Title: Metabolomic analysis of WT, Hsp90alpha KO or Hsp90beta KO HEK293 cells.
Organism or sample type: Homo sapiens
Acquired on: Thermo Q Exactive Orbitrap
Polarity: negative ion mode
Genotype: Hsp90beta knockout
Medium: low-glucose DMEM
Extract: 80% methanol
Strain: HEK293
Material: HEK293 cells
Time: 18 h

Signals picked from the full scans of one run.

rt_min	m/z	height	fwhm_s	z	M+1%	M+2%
12.96	502.030	4.1e4	20	-	-	-
12.96	259.036	4.0e4	19	-	-	-
12.96	222.077	3.7e4	14	-	-	-
12.96	133.756	3.4e4	6	-	-	-
12.96	199.134	3.1e4	10	-	-	-
12.98	187.012	3.1e5	14	-	-	-
12.98	133.009	2.6e5	6	-	-	-
12.98	379.955	1.8e5	14	-	-	-
12.98	630.824	1.0e5	27	-	-	-
12.98	241.012	7.7e4	13	-	-	-
12.98	336.887	6.7e4	18	-	-	-
12.98	296.895	4.7e4	37	-	-	-
12.98	171.041	4.6e4	14	-	-	-
12.98	382.965	4.5e4	6	-	-	-
12.98	213.150	3.7e4	25	-	-	-
12.98	119.054	3.3e4	15	-	-	-
12.98	194.057	2.8e4	10	-	-	-
13.00	532.842	1.6e5	24	-	-	-
13.00	386.016	1.6e5	17	-	-	-
13.00	284.989	1.4e5	11	-	-	-
13.00	133.006	8.8e4	18	-	-	-
13.00	499.915	8.6e4	10	-	-	-
13.00	482.988	5.6e4	13	-	-	-
13.00	185.057	5.5e4	39	-	-	-
13.00	138.056	3.7e4	19	-	-	-
13.00	140.010	3.7e4	106	-	-	-
13.00	147.049	3.3e4	33	-	-	-
13.00	177.092	2.8e4	8	-	-	-
13.02	434.864	1.2e5	25	-	-	-
13.02	401.937	8.6e4	11	-	-	-
13.02	457.158	7.6e4	13	-	-	-
13.02	477.932	6.4e4	13	-	-	-
13.02	73.509	4.7e4	11	-	-	-
13.02	303.960	3.8e4	9	-	-	-
13.02	310.211	3.7e4	10	-	-	-
13.02	238.977	3.6e4	8	-	-	-
13.02	132.997	3.5e4	8	-	-	-
13.02	597.893	3.1e4	6	-	-	-
13.02	132.278	3.0e4	6	-	-	-
13.04	117.010	1.5e5	8	-	-	-
